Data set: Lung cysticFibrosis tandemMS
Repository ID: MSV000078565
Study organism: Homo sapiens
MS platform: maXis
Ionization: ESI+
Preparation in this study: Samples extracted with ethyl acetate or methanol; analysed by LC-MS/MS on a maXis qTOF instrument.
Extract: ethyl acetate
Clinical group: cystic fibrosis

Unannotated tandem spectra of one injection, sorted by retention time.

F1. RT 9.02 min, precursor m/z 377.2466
123.1100:5 133.8993:6 135.1245:9 172.0646:6 184.8868:6 185.1033:6 185.9786:6 219.0509:9 233.0694:7 249.1938:7 263.2009:7 289.2325:6 297.8184:7 305.2981:7 314.0963:6 333.1854:10 334.1630:6 334.2830:6 339.1849:16 341.2925:6 342.2193:9 356.7874:8 359.2531:6 375.1152:8 375.1665:11 375.2439:6 375.7281:6 377.2431:100

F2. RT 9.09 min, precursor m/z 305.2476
164.9218:7 219.2187:5 224.1001:6 231.1204:6 241.1135:6 247.2347:7 253.9649:7 259.8451:5 265.2531:8 266.1526:5 275.0367:9 285.1830:6 291.2287:10 303.1015:5 303.1812:6 303.2089:6 305.2455:100

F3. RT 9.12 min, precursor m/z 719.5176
165.0935:9 184.0750:16 185.0732:6 189.1663:8 203.1066:8 226.9800:6 247.2093:8 261.1002:6 265.2183:9 276.1306:6 281.0284:7 291.1452:100 292.1473:17 292.3362:9 293.1551:9 332.3174:7 355.2477:8 365.2352:7 407.3485:7 410.2246:9 427.3315:9 441.2536:10 531.4153:8 544.3903:7 552.5092:8 581.7946:6 582.7259:7 582.7835:6 587.2298:6 594.2365:11 630.5121:7 661.4562:7 675.3334:6 717.3685:11 717.8238:10 719.5088:34

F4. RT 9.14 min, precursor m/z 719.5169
123.0656:10 126.1279:9 161.9761:11 165.0920:8 184.0741:24 185.0745:11 194.1126:7 230.1170:8 247.1154:7 247.2093:10 260.7531:8 281.8628:7 291.1426:100 292.1454:30 293.1599:9 313.2289:10 332.9342:8 348.1400:8 361.3294:11 390.0490:8 407.2520:8 408.3328:9 413.2906:9 428.3643:8 515.9724:8 522.2322:8 551.5087:17 574.8284:8 585.0526:8 653.1370:8 660.0089:8 713.8899:9 715.5121:9 717.4399:9 717.5305:9 719.5093:39

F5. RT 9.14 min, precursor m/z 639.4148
189.0513:5 213.8958:5 267.2114:4 279.0774:5 283.2674:5 285.0180:4 302.2253:5 312.7080:4 327.2219:9 332.2920:100 333.2952:24 334.2997:8 336.9393:4 385.9069:4 398.9001:5 412.8034:4 459.2747:4 473.4698:4 477.2784:6 485.2918:5 511.1661:4 513.2644:4 514.9605:4 525.1809:5 541.8447:4 569.3085:5 582.1448:4 586.3140:5 594.2217:4 601.8652:5 603.3401:5 637.3345:4 637.4004:5 639.4069:26

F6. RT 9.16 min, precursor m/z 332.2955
101.9483:3 131.0824:3 133.1060:4 143.9049:3 147.1160:3 164.9906:3 181.1079:4 194.1321:5 194.9951:4 198.9601:4 218.8621:4 243.9420:4 247.9481:5 263.0068:3 266.2692:3 282.0634:5 283.8337:3 284.2897:4 313.2784:3 314.2933:3 319.2506:3 328.3616:4 330.1016:4 332.2919:100

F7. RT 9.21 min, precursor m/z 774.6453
98.9831:15 109.1004:8 112.8772:9 124.9993:9 137.1322:7 184.0737:100 185.0768:8 195.0026:24 196.0016:8 257.1005:8 268.1165:7 313.2855:9 313.9585:8 338.1788:9 339.2149:8 339.2871:22 340.2878:15 347.2204:8 355.2066:10 393.0610:7 415.2691:8 466.5304:9 476.8660:9 577.5150:8 592.9540:9 600.4023:8 603.5367:17 604.5296:12 636.8429:8 729.5022:7 733.4086:11 755.5615:9 770.5020:8 770.5460:14 771.5018:40 772.4993:23

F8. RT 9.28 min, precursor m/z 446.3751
162.9983:7 164.9370:5 173.9800:6 207.0327:6 214.1987:6 224.8600:5 227.1480:7 250.9869:6 264.2700:6 267.2669:6 286.9056:5 297.1558:7 327.2199:5 333.3775:7 346.1053:6 347.2870:7 358.2239:6 360.4188:5 367.2076:9 377.0593:6 381.2984:33 386.3372:5 399.2462:5 400.7582:5 413.3415:7 426.8301:7 435.2854:6 442.9648:5 443.2750:6 443.3417:5 444.2844:6 446.3713:100

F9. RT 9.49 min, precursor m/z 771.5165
140.0671:6 146.9798:8 163.1534:7 170.0920:7 184.0730:100 185.0724:6 186.0822:7 195.0021:48 196.0034:7 226.9541:9 229.0081:8 236.9059:6 252.8786:6 289.9095:9 294.0706:6 294.9515:7 302.9422:8 305.1589:9 315.1125:7 322.0333:7 339.1529:9 430.9142:7 441.2458:7 533.9002:7 565.5565:6 603.5181:20 604.5322:7 613.3120:7 634.9319:8 709.4381:7 727.5320:6 752.6009:6 757.5682:6 767.4872:6 767.5583:7 768.5417:9

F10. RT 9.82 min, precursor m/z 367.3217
147.1200:7 171.1184:7 181.0143:5 183.7926:6 184.9002:7 245.0247:5 250.8955:6 252.0786:5 279.1408:6 298.8628:7 301.8971:5 323.7706:7 326.1900:7 330.0548:5 337.8276:7 346.1942:5 350.3397:6 361.4205:5 365.1002:6 365.1312:5 365.1830:7 365.2240:8 365.3016:17 367.3170:100

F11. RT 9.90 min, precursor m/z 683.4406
136.0811:6 156.0705:6 173.0809:7 209.0383:8 220.9863:7 243.1160:6 253.0712:9 269.2348:9 301.1644:6 318.2204:6 325.2217:6 329.2397:8 331.1614:6 338.2004:7 355.1725:8 363.0748:9 375.1375:6 375.2184:9 427.8003:7 429.1017:10 463.3041:7 465.2331:6 495.2562:7 512.7326:6 531.2455:6 532.8746:7 551.3185:7 614.1021:7 617.2342:8 617.4072:8 619.5198:8 644.8249:6 675.2556:7 679.5067:7 681.5724:11 683.4309:100

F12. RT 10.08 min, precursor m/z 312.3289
106.9562:3 111.0773:3 135.0459:2 143.0330:3 157.8905:4 167.1444:3 169.1179:3 197.9682:3 205.1308:3 228.8787:2 233.1818:4 237.1817:3 244.1040:4 268.3188:3 274.0028:4 275.9195:4 286.3131:3 294.3130:3 295.1361:3 309.2493:2 310.1456:4 310.1702:4 310.2122:3 312.3268:100

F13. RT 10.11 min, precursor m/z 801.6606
125.0019:9 129.9868:7 134.9995:7 146.9824:8 170.1204:10 184.0721:100 185.0715:16 194.9978:7 213.8029:8 220.9392:7 258.8228:9 336.8044:7 340.2857:7 401.0171:7 436.7934:8 438.8665:7 441.2371:8 472.8903:7 498.8938:8 651.3895:8 652.3953:7 663.8688:8 668.1405:7 670.6075:10 735.5760:8 741.3771:8 781.5717:8 782.5702:12 783.5793:9 798.5417:27 798.6183:8 799.0664:7 799.1240:10 799.4717:11 799.5287:9 801.6537:14

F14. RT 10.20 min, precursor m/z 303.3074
103.9530:12 135.0760:15 158.9748:16 184.1383:11 287.1049:11 301.1241:100

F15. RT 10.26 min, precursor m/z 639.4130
135.1174:8 158.9672:7 160.0626:8 207.1501:9 208.8803:6 220.9037:5 226.9502:13 227.9553:6 258.1639:9 281.0486:6 294.9273:7 305.1761:7 309.0986:6 311.2289:6 354.9105:7 360.2036:7 362.9233:7 364.9389:9 436.9556:6 438.8624:7 466.4015:6 469.0347:8 501.0648:6 505.3134:6 551.3151:6 552.1142:6 569.3108:16 569.8882:6 572.2892:9 573.5512:6 595.3770:7 603.4285:6 619.6690:6 621.3044:6 637.3813:16 639.4052:100

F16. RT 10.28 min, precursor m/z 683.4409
158.9596:8 165.0111:10 184.0760:9 184.8921:11 216.9270:9 217.1028:10 217.9890:7 226.9460:10 259.9219:7 293.3102:10 301.0060:10 311.2957:9 345.0034:9 371.2255:9 375.2035:8 395.9061:10 400.2646:11 404.9111:8 425.4872:9 435.2369:8 473.2842:8 508.9246:9 546.8259:11 555.2509:8 581.7999:8 585.5153:12 613.3423:12 617.5066:8 619.5206:15 620.8088:8 633.2283:9 671.6630:8 680.9293:10 681.3653:9 681.4036:9 683.4311:100

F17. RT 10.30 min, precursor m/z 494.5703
151.0343:7 191.1886:10 201.0678:9 201.1158:9 225.0184:11 226.9556:21 243.1289:7 260.1756:10 290.9742:8 307.8026:8 343.7963:7 362.9339:9 369.1893:9 381.3252:9 406.9317:8 424.2246:9 426.9293:6 427.2089:8 453.8046:9 491.1922:7 491.3042:6 491.3774:9 492.2874:9 492.3383:13 494.5634:100

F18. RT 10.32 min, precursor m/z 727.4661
158.9671:8 199.1735:6 203.9071:6 214.1114:6 214.1754:6 226.9507:20 249.0742:5 251.9176:6 257.0814:6 285.2635:6 291.8910:6 311.2921:6 317.2349:7 319.7629:9 325.3333:9 331.1689:6 337.2721:6 350.1851:6 373.9289:5 381.1772:7 381.2238:6 388.2519:6 388.3303:5 390.2498:5 406.4859:9 427.3071:7 617.5314:6 676.1355:6 682.9086:6 684.7243:6 686.1463:6 723.5338:7 724.5157:7 725.3958:5 725.4455:6 727.4603:100

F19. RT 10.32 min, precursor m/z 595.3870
125.1313:6 158.9646:8 171.0585:8 175.0839:7 185.1139:8 186.9918:6 243.1225:7 257.9370:9 258.2758:6 294.9479:7 301.1785:10 308.8993:7 327.1768:7 335.9179:8 362.9274:6 375.1996:10 386.8536:7 388.8401:6 400.2447:8 443.3920:6 457.2989:7 463.1761:6 463.6558:8 467.2441:8 471.2348:8 524.2852:6 525.2935:8 526.2873:16 527.8444:7 551.3525:6 578.5507:8 586.5073:10 592.8506:6 592.8845:8 593.4902:8 595.3841:100

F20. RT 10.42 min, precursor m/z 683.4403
158.9646:7 214.9272:6 226.9531:5 242.9270:6 274.9649:6 316.2575:5 329.2455:7 343.2207:6 413.1999:5 424.8963:7 446.8759:5 477.2787:5 585.2743:4 606.4231:5 613.3308:7 614.3442:3 615.4191:7 615.5059:5 616.4144:8 617.4521:4 617.5095:9 619.0896:5 619.5154:4 663.6893:8 679.4914:4 680.8252:6 681.4014:5 681.4535:5 681.5062:4 681.6353:5 683.4319:100

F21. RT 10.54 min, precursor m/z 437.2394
132.8926:6 155.0136:9 182.0302:11 184.8839:5 186.8965:5 241.9202:6 252.0343:6 255.2567:5 264.2732:5 269.2055:5 299.1757:8 306.1777:5 320.8627:6 331.9658:8 342.7895:7 365.2049:8 398.1258:7 399.7352:7 417.1645:10 434.2014:6 434.3974:8 435.2180:7 435.3077:8 437.2332:100

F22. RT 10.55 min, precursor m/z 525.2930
178.0579:7 184.8866:7 200.9547:8 213.8319:7 218.9221:11 241.0577:8 251.1444:9 255.9310:8 257.0941:7 265.9641:7 271.1415:8 298.1649:8 309.0145:7 311.2885:7 320.8665:8 327.1982:7 328.1057:8 355.2065:7 389.8528:7 395.1620:7 396.2148:8 399.2552:11 403.0874:8 410.1884:7 421.9160:9 425.3188:7 452.7874:9 453.3464:7 456.8440:8 487.3629:8 490.8300:8 520.6787:8 522.6190:7 523.2377:8 523.2935:7 525.2897:100

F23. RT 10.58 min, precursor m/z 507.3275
99.0446:7 111.0417:6 125.1404:10 162.8944:10 165.0139:5 182.9147:7 193.0390:5 215.0589:6 232.9784:6 256.3008:6 283.0806:5 304.9718:6 306.8879:8 333.9594:6 345.1516:5 378.1811:6 381.3175:6 383.1963:8 402.9763:6 403.3518:6 417.2506:9 434.2573:6 437.2568:5 438.9798:6 445.3638:6 469.3156:6 487.4560:6 504.2790:7 504.3173:8 504.3531:8 504.3888:6 505.3126:6 505.3469:7 505.4036:7 505.8062:8 507.3257:100

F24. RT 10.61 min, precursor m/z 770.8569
109.8710:7 125.0008:8 149.1262:7 157.1093:8 158.9375:8 158.9617:8 163.1461:8 176.9929:9 184.0731:100 185.0782:23 195.0036:33 226.9503:36 265.9683:7 284.7706:10 302.2230:8 339.2893:7 362.9283:12 364.7880:8 367.1172:9 399.2355:8 431.9063:8 507.2802:8 566.8958:9 577.5179:12 578.5163:8 599.4929:9 603.5303:13 634.8831:9 644.5901:8 755.4599:7 766.5574:12 767.3617:10 767.4897:10 768.1776:9 768.5033:12 768.5907:10

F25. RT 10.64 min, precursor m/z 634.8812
121.0745:22 133.0857:22 158.9609:24 177.1120:24 198.2233:24 226.9509:100 227.9559:20 260.1535:21 261.1235:20 268.2996:19 274.7974:22 278.9188:18 309.1973:26 352.8866:26 362.9264:74 401.9590:23 430.9149:81 431.9299:23 437.1772:23 447.3019:26 449.2480:22 463.2929:20 467.2495:22 471.8581:18 496.9152:20 498.8951:29 531.2657:18 605.3670:21 615.0733:22 617.4304:22 617.6396:25 618.4175:22 623.2167:18 623.2863:26 632.5140:20 633.3699:21

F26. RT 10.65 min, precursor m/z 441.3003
130.9915:5 133.9799:5 174.8868:4 198.9970:6 210.0670:5 212.0730:4 214.1234:6 217.0983:4 226.9506:4 261.1442:7 270.9815:6 294.1630:5 314.1953:6 315.1834:4 316.1166:7 320.7674:4 327.1773:6 328.2001:5 337.8647:4 343.1844:4 351.1878:5 357.1935:5 371.2280:4 377.0484:4 399.2549:4 401.2968:5 437.2350:4 438.2401:9 438.7881:7 439.2400:12 439.2879:6 439.3380:7 441.2977:100

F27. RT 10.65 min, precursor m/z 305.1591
101.1286:6 129.9893:4 158.9824:4 202.8463:7 224.1241:5 234.2221:5 248.9051:6 260.9497:5 281.9170:6 303.1072:10 303.1381:4 305.1568:100

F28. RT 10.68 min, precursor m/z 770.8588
109.0735:12 139.8459:13 146.9820:15 184.0730:100 186.0763:11 195.0022:52 198.9856:15 226.9534:25 227.9466:10 266.2566:13 279.2740:12 285.2302:12 292.9561:13 334.9453:13 336.9290:10 358.8233:13 362.9264:13 379.9201:18 430.9151:12 498.8979:48 563.5283:13 566.8923:21 577.5187:12 578.5253:13 579.5136:13 603.5454:19 634.8955:21 694.5106:12 702.8563:10 730.5082:11 736.4028:11 748.5731:12 766.5117:11 766.5758:13 767.5338:20 768.5817:25

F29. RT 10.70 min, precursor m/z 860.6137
146.9767:5 226.9440:6 227.9522:6 302.7652:5 315.1509:5 317.1531:6 317.9012:6 369.9574:6 384.8993:5 392.9345:6 400.9691:7 401.9359:6 427.3068:6 440.2929:6 441.1031:6 441.2977:100 442.3038:35 443.3026:17 458.2819:6 465.2462:5 469.2887:6 472.9290:5 482.3317:8 484.2712:6 505.5188:5 525.2783:6 545.9604:6 587.4709:5 632.0367:5 737.5538:6 778.1211:6 793.4958:17 794.5015:16 845.6276:5 857.5841:6 858.4912:7

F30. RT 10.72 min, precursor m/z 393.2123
184.0433:4 184.0721:11 222.7821:3 226.9618:5 234.0752:4 241.2211:3 242.9236:4 255.1579:4 257.0682:3 261.8463:4 264.2650:4 265.1662:4 267.1494:5 304.2692:4 321.3974:4 323.1617:3 324.8592:3 331.1648:3 345.0249:4 349.8792:3 350.9817:3 353.1094:5 355.1761:4 355.2848:3 362.3282:3 367.2032:5 390.2433:4 391.1866:10 391.2166:4 393.2069:100

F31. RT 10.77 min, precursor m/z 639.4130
107.8449:8 130.9893:10 142.0616:11 158.9656:10 171.0614:9 173.0788:11 200.9467:8 206.0552:9 221.9729:8 224.0913:8 242.8996:10 242.9244:8 243.1198:9 243.1694:10 283.2648:15 284.2775:13 294.8630:8 297.9834:9 300.9995:9 361.2244:9 402.9405:9 436.9315:8 470.2040:8 488.9420:12 504.9119:11 525.2750:9 548.9642:10 552.6296:9 569.3171:10 570.3406:8 595.3199:8 618.6281:8 636.3896:10 637.3876:25 637.4508:10 639.4082:100

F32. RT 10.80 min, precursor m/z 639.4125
126.1370:5 149.0988:6 187.0599:6 193.1577:8 224.1297:7 225.1167:6 287.1416:6 288.3093:9 311.3062:6 321.2589:5 329.1771:6 337.2246:6 347.1648:6 363.9491:7 383.1296:6 392.3671:5 404.9231:6 430.9091:5 437.8503:5 441.8685:9 451.3494:5 475.4594:5 487.7849:6 503.4190:6 506.3829:5 511.2161:6 566.6065:6 569.3204:8 570.3206:5 577.3598:5 578.7134:7 597.4858:8 636.3309:6 637.4757:5 637.6315:5 639.4052:100

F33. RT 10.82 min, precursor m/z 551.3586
133.0853:9 162.9702:6 184.1109:6 244.1284:6 248.2112:10 265.9607:6 268.1227:7 271.0823:7 279.1371:8 291.1094:10 298.6768:7 303.1350:6 332.9160:6 337.1402:8 413.2481:9 418.0099:7 427.1134:6 462.4052:6 480.9058:7 481.2563:21 482.2584:9 484.2404:6 492.5458:7 512.2777:10 531.5344:7 534.4695:8 547.3278:7 548.4454:6 548.5480:7 548.6221:9 549.3461:12 549.3962:6 549.4147:6 549.5549:8 549.8254:6 551.3552:100

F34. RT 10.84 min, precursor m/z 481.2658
118.0073:5 129.0902:7 129.9914:4 144.0651:6 202.9312:5 214.1115:6 241.0795:6 289.0937:7 309.1198:5 335.1528:6 339.2812:5 349.1912:5 353.3532:5 359.1323:4 362.9200:5 395.8192:4 411.0193:5 411.2412:5 417.2990:6 426.1854:4 435.2151:4 435.2899:5 441.2955:100 442.3022:31 443.3337:5 448.7624:5 449.2556:5 455.2466:5 462.5301:5 468.3115:6 478.2263:6 478.2663:6 478.3272:5 478.7798:6 481.2628:62

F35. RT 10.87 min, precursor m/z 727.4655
147.1185:8 158.9646:6 184.0732:22 184.1516:10 185.0788:8 226.9491:15 233.1087:8 248.2147:10 263.0845:8 270.9845:10 302.9352:7 307.1535:8 308.0747:7 311.2536:9 339.2921:8 357.2646:8 361.2769:7 401.9382:7 421.8877:7 442.2953:7 474.2414:7 527.1501:7 531.7141:7 537.9254:8 552.8861:9 588.3929:10 588.5522:7 589.5469:8 590.5376:8 659.6162:7 687.4399:7 691.4464:8 718.7844:8 723.4537:7 725.4537:8 727.4583:100

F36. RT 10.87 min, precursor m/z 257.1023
120.9845:6 129.9846:9 151.1100:6 156.1875:8 167.0811:16 172.0853:5 177.1116:8 187.1225:5 193.8967:9 195.9076:7 238.0801:5 239.1482:7 241.1629:8 241.9761:9 255.1870:6 257.0987:100

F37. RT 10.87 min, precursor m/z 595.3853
132.0752:4 148.1047:7 156.0797:5 173.0797:16 174.0746:5 184.8894:5 185.8808:5 186.0856:4 186.9973:5 188.0244:6 205.8922:8 226.9503:6 252.8785:5 254.0600:6 271.1515:5 324.8957:5 326.8962:6 331.1691:6 332.6987:8 362.9237:5 392.0875:6 392.9389:8 470.0308:4 474.6574:5 482.8586:5 509.2809:6 517.3794:5 525.2875:16 525.3519:5 529.8165:7 559.3371:7 575.4064:5 579.9922:5 591.8872:8 593.4337:5 595.3810:100

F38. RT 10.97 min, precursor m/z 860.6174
135.1267:7 158.9693:9 171.0065:7 183.0732:6 197.0743:9 198.9725:7 214.8894:7 216.9198:7 226.9551:14 265.9560:8 315.1123:9 328.8595:8 333.1777:7 379.4506:6 395.3441:6 430.2898:6 430.9214:12 441.3006:100 442.1599:6 442.3002:41 442.8727:7 443.2035:9 443.3046:6 584.4036:8 586.5410:7 607.4231:8 608.4925:6 609.6660:7 674.8531:6 721.5657:7 732.5091:7 738.6334:7 756.5571:8 793.4970:18 845.6108:7 856.6505:7

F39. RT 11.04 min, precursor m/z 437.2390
119.0840:8 141.1241:7 149.0264:6 165.0139:7 181.0280:6 183.8793:6 199.0391:5 220.8864:7 226.9476:6 265.9517:6 267.1568:6 282.0306:6 286.9398:6 294.1357:5 301.2757:5 320.8681:7 367.1854:6 376.7819:7 393.3142:6 433.8264:5 434.2017:6 434.7675:11 435.2162:7 437.2354:100

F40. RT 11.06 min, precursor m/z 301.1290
103.9815:4 133.0880:6 140.8643:5 182.8771:7 188.9971:7 214.0739:5 228.7435:6 232.9147:8 232.9783:5 252.8821:7 268.2799:6 299.1042:6 299.1920:7 301.1265:100
